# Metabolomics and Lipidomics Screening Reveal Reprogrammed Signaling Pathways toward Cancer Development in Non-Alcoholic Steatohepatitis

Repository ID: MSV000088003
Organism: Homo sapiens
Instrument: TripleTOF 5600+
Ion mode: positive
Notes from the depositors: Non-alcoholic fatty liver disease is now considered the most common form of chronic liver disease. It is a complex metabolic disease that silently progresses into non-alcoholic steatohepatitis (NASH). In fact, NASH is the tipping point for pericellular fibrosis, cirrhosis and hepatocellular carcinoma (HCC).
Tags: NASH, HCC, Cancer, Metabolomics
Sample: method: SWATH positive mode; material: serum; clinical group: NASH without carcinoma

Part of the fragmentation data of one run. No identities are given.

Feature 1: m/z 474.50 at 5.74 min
102.0543 21
147.0673 22
187.0709 39
207.0349 23
221.0860 35
226.0287 21
240.1380 34
241.9973 23
281.0539 24
337.1499 32
341.0182 76
342.0195 30
343.0162 24
369.1254 25
382.1712 25
429.0892 47
430.0895 27
435.1682 51
445.1191 100
446.1174 57
459.1579 20
472.6824 70

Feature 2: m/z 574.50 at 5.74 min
112.8934 32
166.0850 93
210.0490 30
221.0829 32
226.0290 45
242.0074 43
281.0576 36
355.0679 35
370.1182 28
391.0904 29
492.1621 23
506.6727 32
551.5896 72
553.1387 38
553.2484 24
555.0948 19
556.1395 41
558.2252 100
559.2383 56
562.1293 39
571.1890 20
572.3235 20

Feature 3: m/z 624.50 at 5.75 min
112.8946 7
221.0823 14
226.0285 10
241.9972 9
266.9934 7
281.0467 14
355.0647 74
356.0703 24
357.0707 12
415.0368 11
459.0170 7
608.3469 11
609.2040 10
609.7650 7
610.1801 100
611.1826 44
612.1755 53
613.1855 32
614.1778 16
616.1461 7
618.1528 7
621.2747 11

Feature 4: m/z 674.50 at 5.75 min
112.8960 24
114.8908 28
221.0852 29
226.0235 25
241.9942 85
243.9944 24
281.0453 24
295.1120 23
341.0152 45
355.0655 33
356.0623 25
357.0599 27
429.0948 100
430.0855 50
471.0520 36
487.0905 62
651.2336 58
656.3964 45
657.4217 22
662.8607 28
663.2752 39
671.5459 28

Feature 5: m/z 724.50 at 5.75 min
112.8964 30
114.8923 27
226.0202 13
241.9978 48
243.9985 12
269.0227 12
355.0708 13
357.9025 13
375.8894 14
415.1030 29
546.0176 16
584.1375 13
599.8051 13
600.1371 13
707.7048 14
708.1406 14
716.3003 100
717.1734 14
717.3170 26
719.1716 14
721.3622 14
722.2652 14

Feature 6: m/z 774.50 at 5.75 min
112.8991 28
241.9988 58
243.0040 23
281.0544 21
382.1633 27
503.1060 20
538.1724 21
555.2085 30
594.1188 26
685.2545 38
742.2856 34
758.2276 100
758.2877 40
758.4222 88
759.2322 85
759.2838 75
759.4129 72
760.2306 70
761.2296 23
764.6473 40
765.0172 40
766.0074 40

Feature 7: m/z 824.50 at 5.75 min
112.8947 38
241.9981 46
712.0581 17
740.2708 18
802.2977 37
803.3015 44
803.7062 32
810.6616 32
812.6169 41
813.3766 100
814.3575 63
815.5099 18
816.0020 18
818.2755 28
819.2324 18
819.3375 18
820.2432 65
821.1442 19
821.3946 19
821.6566 56
822.3720 23
822.8850 49

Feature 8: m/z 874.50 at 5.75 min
112.8932 42
114.8933 33
226.0240 52
241.9933 77
442.1032 24
497.1920 28
611.2369 25
612.2438 50
740.2699 100
741.2722 86
851.3107 29
852.2846 55
858.8181 30
859.8498 30
862.7045 52
863.2479 44
863.4056 22
864.8586 22
869.3232 89
870.3080 22
870.3785 37
872.8481 26

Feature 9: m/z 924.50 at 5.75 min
448.1613 8
497.1938 10
594.2211 6
602.2014 6
611.2339 27
612.2329 8
677.2404 10
722.2768 7
723.2640 13
724.2543 5
740.2828 100
741.2834 46
742.2838 7
834.2794 7
851.3253 11
852.3004 30
853.3102 10
869.3269 85
870.3299 38
871.3400 7
909.3200 9
910.3237 8

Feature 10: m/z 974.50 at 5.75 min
740.2858 7
869.3299 6
870.3281 3
927.3463 4
944.3615 35
945.3580 19
946.3652 7
966.3422 100
967.3405 48
968.3416 20
969.3516 4

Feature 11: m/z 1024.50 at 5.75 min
226.0173 4
947.3174 7
966.3557 8
982.3177 6
983.3333 6
986.3049 4
1004.1817 5
1004.3001 100
1005.2930 50
1006.2968 25
1007.3029 9
1007.7739 4
1008.0609 4
1010.3073 20
1011.3013 22
1012.3088 9
1016.8366 8
1019.2292 4
1020.2751 40
1021.2650 22
1022.2619 20
1022.3334 4

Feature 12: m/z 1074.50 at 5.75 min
967.3819 37
969.3506 30
988.3171 65
1004.2964 43
1042.2063 32
1043.2871 38
1044.2269 51
1048.2351 64
1054.2567 29
1056.2698 57
1057.3789 32
1059.2250 64
1060.2480 57
1062.2255 45
1064.2593 96
1065.2393 100
1066.2388 45
1068.2671 38
1068.9513 26
1069.7400 64
1071.2648 26
1072.1895 26

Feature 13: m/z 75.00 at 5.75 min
53.0017 12
53.0375 4
55.0561 5
58.8672 6
59.0502 100
60.0473 10
61.0404 11
65.0384 3
69.0447 12
70.0668 7
72.0832 3

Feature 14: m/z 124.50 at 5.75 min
51.0226 24
53.0389 15
55.0533 5
58.0650 26
59.0495 13
59.0734 9
65.0384 19
70.0666 8
72.0819 5
77.0387 78
78.0409 11
91.0546 33
93.0698 11
102.0470 7
103.0550 92
104.0568 8
118.0865 41
119.0768 15
120.0810 100
121.0304 7
121.0839 20
122.0956 6

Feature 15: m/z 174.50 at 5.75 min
70.0644 4
77.0379 9
79.0538 7
89.0595 3
91.0531 7
93.0689 6
103.0531 23
104.0560 5
120.0795 100
121.0829 13
166.0851 6

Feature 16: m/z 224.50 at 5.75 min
89.0591 26
103.0402 16
120.0791 24
121.0721 12
133.0862 29
146.0596 30
149.0237 29
149.0577 12
158.0302 12
163.0976 27
166.0877 18
177.1150 24
191.0908 12
192.0673 20
195.1239 69
205.1602 34
209.1050 30
210.0502 24
211.1121 33
217.1064 100
219.1740 12
220.1801 18

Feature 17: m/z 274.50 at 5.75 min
120.0806 4
121.0278 4
137.0509 4
149.0235 100
150.0253 8
150.0777 26
151.0835 3
166.0830 3
205.0861 8
210.0496 3
226.0236 4
258.1063 4
263.1032 4

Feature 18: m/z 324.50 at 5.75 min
84.0788 10
120.0815 63
121.0834 11
130.0861 19
147.1138 15
158.0820 8
166.0876 100
167.0896 12
168.0829 6
180.0891 40
197.9292 8
226.0264 10
241.9982 7
264.1257 10
292.1228 13
302.2098 66
303.2080 13
310.1309 35
311.1301 10
312.1277 7
319.1404 8
321.1484 9

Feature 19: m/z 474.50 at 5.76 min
147.0674 32
187.0737 27
207.0320 21
221.0856 46
226.0274 21
240.1374 28
242.0003 21
281.0515 24
295.1046 23
341.0208 100
342.0251 31
343.0172 28
354.1807 18
369.1248 40
382.1715 28
429.0893 77
430.0932 35
435.1697 27
445.1232 89
446.1234 42
447.1278 25
472.6918 24

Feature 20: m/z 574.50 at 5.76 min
166.0863 63
210.0385 28
221.0875 29
222.0839 45
226.0265 65
242.0006 74
243.9976 27
345.0989 24
397.1096 33
551.2194 59
552.2155 28
558.2336 100
559.1631 39
559.2934 31
560.2991 20
563.0536 31
563.2446 20
563.5664 20
564.2773 51
565.2909 21
571.3575 21
572.3335 52

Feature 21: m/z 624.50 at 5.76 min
73.0456 13
112.8931 17
147.0633 19
221.0849 36
226.0223 18
241.9949 28
266.9980 41
281.0508 34
343.1922 14
355.0654 77
356.0665 30
357.0587 29
400.9808 18
401.9886 24
415.0430 15
607.2291 13
610.1814 100
611.1802 59
612.1838 82
613.1765 37
614.1992 17
616.1706 15

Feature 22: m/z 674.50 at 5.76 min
114.8935 18
221.0900 34
226.0274 44
241.9979 56
341.0131 38
343.0218 24
355.0711 53
356.0774 18
383.9378 15
400.9869 30
429.0957 100
430.0904 33
594.1564 23
606.9055 18
653.0979 19
654.2933 31
655.3130 27
656.4043 29
663.2760 31
664.2930 29
665.3143 22
669.2944 34

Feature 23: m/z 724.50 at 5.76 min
112.8958 21
226.0230 56
242.0016 56
373.8878 22
449.8292 20
597.1205 23
668.5115 24
700.6255 43
701.2358 67
701.3534 28
702.2845 18
704.1061 25
704.9758 25
705.1783 77
706.8818 25
708.3018 55
713.2640 25
716.2441 25
716.3015 100
717.3143 65
718.2739 25
720.3852 56

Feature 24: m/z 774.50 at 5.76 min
226.0240 16
241.9982 57
449.8142 18
486.9926 19
555.2087 37
579.1613 31
751.0322 43
756.2784 35
758.2068 75
758.2623 81
758.4027 89
758.4509 16
759.2697 100
759.4411 29
760.2356 88
761.2370 81
762.2858 49
764.6669 32
764.8270 23
765.5458 23
765.6461 31
772.6609 30

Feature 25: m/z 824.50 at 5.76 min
112.8975 17
226.0188 19
242.0014 44
244.9952 10
248.7702 23
269.0275 10
319.9240 11
355.0655 30
356.0667 12
630.8642 32
639.7844 32
737.5526 17
741.6389 35
802.2793 90
804.6410 36
807.9532 18
810.6490 27
813.3453 100
814.3805 36
815.3802 45
816.4480 41
817.1417 36

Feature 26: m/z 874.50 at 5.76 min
112.8934 18
241.9966 43
243.9927 14
497.1946 15
570.7568 11
704.4059 12
740.2759 44
770.0968 12
851.8129 13
851.9726 28
852.2869 13
858.9003 13
860.7679 10
862.5006 10
864.0607 10
864.1603 10
865.2982 10
866.1791 10
869.0784 13
869.3273 84
870.3514 100
872.8335 10

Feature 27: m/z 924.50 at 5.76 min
373.1346 9
448.1603 9
497.1926 20
498.2060 8
611.2410 29
612.2356 16
660.2107 11
677.2307 10
722.2719 8
723.2586 14
740.2809 100
741.2820 60
742.2816 20
835.2824 9
851.3174 11
852.2960 33
853.2946 15
869.3237 85
870.3240 41
871.3361 16
909.3141 23
910.3033 10

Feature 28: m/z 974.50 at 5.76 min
740.2880 6
869.3356 5
944.3613 29
945.3685 13
966.3460 100
967.3482 45
968.3543 16
969.3488 5

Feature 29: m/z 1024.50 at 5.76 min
242.0007 8
944.3522 8
967.3461 5
982.3195 8
984.3212 6
1002.4215 10
1003.4739 10
1004.3044 100
1005.3112 50
1005.4701 4
1006.2902 28
1007.2949 9
1008.8493 3
1009.7851 3
1010.3070 30
1011.2991 17
1011.3718 4
1012.2881 8
1020.2768 47
1021.2749 14
1022.3080 6
1022.4319 6

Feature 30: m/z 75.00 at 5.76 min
53.0022 15
53.0391 4
58.0317 5
59.0500 100
60.0486 10
60.0804 4
61.0372 17
65.0398 3
69.0445 4
72.0462 4

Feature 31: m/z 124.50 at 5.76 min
51.0237 15
53.0390 9
58.0647 33
59.0489 19
59.0718 11
61.0339 7
65.0391 18
70.0628 12
73.0647 8
77.0375 64
78.0428 8
79.0549 9
91.0532 26
93.0697 14
100.0733 6
103.0532 74
104.0567 7
118.0873 64
119.0806 9
120.0814 100
121.0837 15
122.0976 13

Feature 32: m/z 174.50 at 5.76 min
70.0645 6
77.0381 9
79.0539 6
89.0593 4
91.0535 7
93.0689 6
103.0535 26
104.0569 4
107.0495 4
118.0649 3
120.0799 100
121.0832 19
131.0486 6
133.0809 6
149.0585 3
166.0856 14

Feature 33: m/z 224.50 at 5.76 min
89.0609 28
91.0560 13
103.0428 25
118.0660 15
120.0818 27
133.0868 28
136.0790 15
146.0601 22
147.0491 18
149.0247 36
159.0796 22
163.0975 29
166.0865 15
191.0900 17
195.1246 82
196.1285 17
205.1592 32
209.1044 23
210.0502 13
211.1079 12
217.1066 100
220.1823 13

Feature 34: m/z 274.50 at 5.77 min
85.0283 3
120.0809 4
121.0288 4
137.0469 5
149.0242 100
150.0258 6
150.0774 24
161.0947 3
166.0867 3
187.1012 3
205.0878 6
210.0554 4
226.0247 4
252.1603 4
258.1131 4

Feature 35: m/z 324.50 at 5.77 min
120.0797 53
121.0810 7
130.0865 17
147.1130 18
158.0809 15
166.0859 100
167.0901 9
180.0871 52
226.0235 9
282.1314 9
292.1202 11
301.1424 11
302.2081 72
303.2087 15
307.0384 7
307.2533 7
310.1288 49
311.1273 23
313.0282 7
319.1336 16
320.1353 10
321.1385 19

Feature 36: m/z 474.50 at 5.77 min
147.0653 30
187.0701 24
207.0336 21
221.0862 31
226.0246 24
240.1334 18
242.0010 18
268.1282 18
281.0511 21
295.1031 26
337.1531 20
341.0182 100
342.0200 22
343.0202 25
369.1198 20
382.1732 19
429.0883 48
430.0925 25
445.1206 62
446.1258 25
447.1246 23
455.1650 19

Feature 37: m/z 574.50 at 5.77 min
112.8953 36
120.0804 68
166.0892 100
221.0792 43
222.0913 38
226.0271 96
241.9985 71
285.0088 39
295.1042 40
355.0746 32
392.0938 33
397.1011 40
398.1092 33
407.1627 47
494.6660 60
551.2371 39
555.2072 63
558.0928 36
559.1965 32
561.3157 40
567.3207 64
569.2708 32

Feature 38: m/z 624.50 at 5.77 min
112.8931 7
221.0875 16
226.0192 8
241.9978 8
266.9972 9
281.0498 11
295.0975 5
355.0699 46
356.0678 20
357.0669 18
401.9855 6
417.0269 8
455.0318 6
535.6232 7
600.5175 7
608.2155 6
610.1799 100
611.1814 80
612.1813 52
613.1766 31
614.1843 11
617.3523 6

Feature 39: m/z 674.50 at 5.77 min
207.0398 25
221.0866 26
226.0262 36
242.0009 69
281.0547 25
341.0215 85
343.0201 41
355.0741 19
356.0811 20
429.0956 83
430.0994 43
616.0967 25
637.5396 40
652.3114 18
656.0606 18
657.3490 18
662.8784 50
663.2876 100
664.2996 74
664.4429 18
665.3030 44
665.7613 33

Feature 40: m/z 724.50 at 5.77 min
226.0219 21
242.0013 80
268.1249 9
269.0391 14
411.1189 6
455.1191 6
471.0243 18
471.0641 12
549.7725 13
566.2382 13
667.9676 21
702.2450 22
702.8701 29
709.5502 55
710.2236 22
714.0186 29
716.0993 22
716.2863 37
716.3298 7
717.3247 100
720.2092 7
720.8591 22

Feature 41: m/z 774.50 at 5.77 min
112.8980 14
114.8929 12
242.0006 20
281.0497 14
342.0226 9
503.1059 12
606.8846 10
751.0253 17
758.2110 17
758.4031 12
759.2410 100
760.2098 58
760.2878 9
761.2421 17
762.2114 35
763.1837 12
765.3248 9
765.6201 12
766.4448 9
769.3563 9
772.0457 9
772.3676 9

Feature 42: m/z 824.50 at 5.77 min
112.8931 42
114.8917 37
241.9975 100
243.9956 26
281.0613 18
355.0673 22
356.0721 20
503.0077 37
503.1091 28
541.1971 19
732.4108 45
797.0359 18
801.3196 30
802.2993 18
802.4353 18
803.2840 48
811.3970 18
813.3676 72
814.3805 36
816.3685 18
821.1448 18
821.8899 18

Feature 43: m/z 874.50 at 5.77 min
112.8988 24
114.8942 19
226.0247 21
242.0029 51
546.2946 17
560.9497 17
602.1694 22
611.2354 18
740.2804 46
741.3159 36
798.5955 20
799.8012 20
853.3221 21
857.3531 21
859.8371 31
863.2183 21
867.0230 39
868.6954 21
868.8287 21
869.3332 100
870.3695 21
871.3478 50

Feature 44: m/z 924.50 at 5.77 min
382.1744 9
497.2019 15
498.1951 10
563.1924 7
583.2510 9
585.1681 8
602.2054 9
611.2334 21
612.2490 9
722.2819 8
723.2758 16
724.2792 8
740.2899 100
741.2860 46
742.2928 11
817.2711 7
852.3008 28
853.3051 12
869.3261 54
870.3272 14
871.3381 11
909.3230 8

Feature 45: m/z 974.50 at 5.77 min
740.2914 6
869.3235 4
944.3582 40
945.3531 21
946.3665 5
966.3445 100
967.3477 52
968.3513 20
969.3357 5

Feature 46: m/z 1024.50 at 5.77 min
112.8948 7
242.0012 9
982.3278 11
983.3259 5
986.3071 9
997.3546 6
1001.3055 9
1003.8140 6
1004.2914 100
1005.2946 84
1006.2973 39
1007.2772 10
1007.3415 5
1010.3011 27
1011.2742 5
1012.2984 6
1013.2894 7
1020.2761 39
1021.2744 26
1021.7998 5
1021.9172 5
1022.2855 29

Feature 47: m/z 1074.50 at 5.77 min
242.0004 19
887.3509 38
944.3721 37
977.4392 20
983.3201 20
1026.2706 49
1027.3055 20
1041.6676 21
1042.2263 21
1051.2518 21
1053.9459 26
1054.2540 21
1056.2487 21
1058.2218 47
1064.2246 100
1065.2174 26
1066.3793 63
1066.8127 21
1068.2339 21
1068.7390 21
1070.2411 68
1072.2402 21

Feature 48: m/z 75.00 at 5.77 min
53.0012 15
55.0508 6
56.0481 7
59.0493 100
60.0463 10
60.0785 7
61.0330 15
65.0392 4
69.0450 13
70.0643 4

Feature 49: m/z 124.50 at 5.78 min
51.0230 11
55.0549 7
58.0659 20
59.0504 23
59.0739 10
65.0382 8
70.0668 17
72.0812 9
73.0663 10
77.0393 43
79.0559 16
91.0550 27
93.0716 14
102.0528 8
103.0558 72
104.0568 10
118.0867 55
119.0891 12
120.0814 100
121.0307 6
121.0834 13
122.0951 9

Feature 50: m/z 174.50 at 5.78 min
70.0644 7
77.0370 8
79.0533 5
86.0954 4
89.0588 6
91.0533 6
93.0684 6
103.0527 25
104.0567 4
120.0792 100
121.0829 18
133.0733 6
166.0854 10

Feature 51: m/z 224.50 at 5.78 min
89.0610 27
103.0411 16
118.0678 11
120.0473 12
120.0816 20
133.0870 27
146.0610 15
149.0237 23
159.0667 11
159.0937 11
163.0982 17
177.1159 11
192.0685 12
195.1250 71
205.1598 28
209.1001 21
210.0498 11
211.1099 16
217.1062 100
218.1092 11
219.1727 11
220.1839 12

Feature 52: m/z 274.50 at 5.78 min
85.0276 8
120.0795 5
121.0277 6
129.0571 3
137.0464 4
149.0217 100
150.0281 8
150.0755 28
151.0805 5
190.0623 3
205.0868 5
210.0490 3
213.0751 3
231.0882 3
263.1027 5

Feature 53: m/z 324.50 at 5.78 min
84.0792 15
120.0811 77
130.0853 15
147.1121 18
156.0979 13
158.0799 18
166.0854 100
167.0875 17
180.0870 48
202.0693 12
264.1250 14
292.1186 15
302.2061 87
303.2047 17
305.1474 15
306.1607 12
310.1269 45
311.1252 18
317.1140 13
319.1348 19
320.1391 13
321.1321 22

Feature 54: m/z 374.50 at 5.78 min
149.0228 44
166.0845 54
188.0658 22
210.0477 26
226.0222 19
241.9989 31
266.9987 51
281.0502 18
341.0903 18
341.1795 19
351.0900 18
351.9259 26
352.1504 28
353.1453 24
355.0677 97
355.1535 17
356.0713 31
357.0700 26
363.1580 52
366.0984 33
371.0990 100
372.1036 36

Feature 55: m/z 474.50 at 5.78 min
102.0546 22
147.0655 30
187.0726 22
207.0318 30
221.0860 33
226.0258 22
240.1356 24
281.0515 23
341.0203 100
342.0190 37
343.0191 20
369.1244 38
382.1850 24
429.0905 71
430.0945 19
435.1672 31
445.1183 87
446.1228 38
447.1218 28
459.1687 20
462.1472 25
472.6815 51

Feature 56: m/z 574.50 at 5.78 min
166.0851 79
180.8909 44
204.0360 40
210.0501 51
221.0828 70
226.0245 67
241.9987 66
296.1662 64
355.0781 75
529.3160 43
535.1905 65
543.5999 65
545.5265 66
551.2126 83
551.6060 44
552.0740 88
553.2340 77
558.1731 50
558.2354 44
563.0829 61
564.2977 100
571.2767 68

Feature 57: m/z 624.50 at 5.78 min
112.8940 12
221.0822 29
226.0253 10
241.9992 14
267.0022 7
281.0484 11
283.1352 10
355.0713 71
356.0676 33
357.0728 16
369.1195 9
371.1080 10
400.9698 7
479.2626 10
593.5098 7
608.3455 6
609.3017 8
610.1823 100
611.1825 35
612.1786 50
613.1826 14
616.3460 8

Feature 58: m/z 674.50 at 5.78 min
112.8955 20
221.0842 14
241.9997 37
281.0649 13
341.0176 37
355.0671 29
429.0957 57
430.0933 21
431.0874 55
489.0467 21
554.8972 28
629.8434 13
652.3395 19
656.4155 17
663.2888 100
664.2914 40
664.7855 14
665.2626 27
667.2711 14
668.1833 14
669.2949 21
670.5107 21

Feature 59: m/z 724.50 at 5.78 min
112.8968 36
226.0267 33
242.0000 87
243.9996 29
320.7201 33
483.0006 48
551.5822 29
588.9784 30
610.9761 31
611.2623 38
700.7904 33
701.2615 82
704.6538 33
705.1070 50
707.3555 33
707.9904 90
709.1122 33
712.3596 33
716.2996 100
717.2906 41
718.2857 50
722.4361 33

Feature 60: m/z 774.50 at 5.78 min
221.0845 15
226.0240 14
241.9979 44
385.9216 13
684.2457 43
685.2377 13
741.2817 13
741.3087 22
754.8195 18
758.2090 100
758.2747 29
758.3430 18
758.4077 30
759.2224 52
759.2914 36
760.2150 45
760.2805 14
762.2521 46
763.6720 14
764.3473 23
768.7715 14
772.3284 28
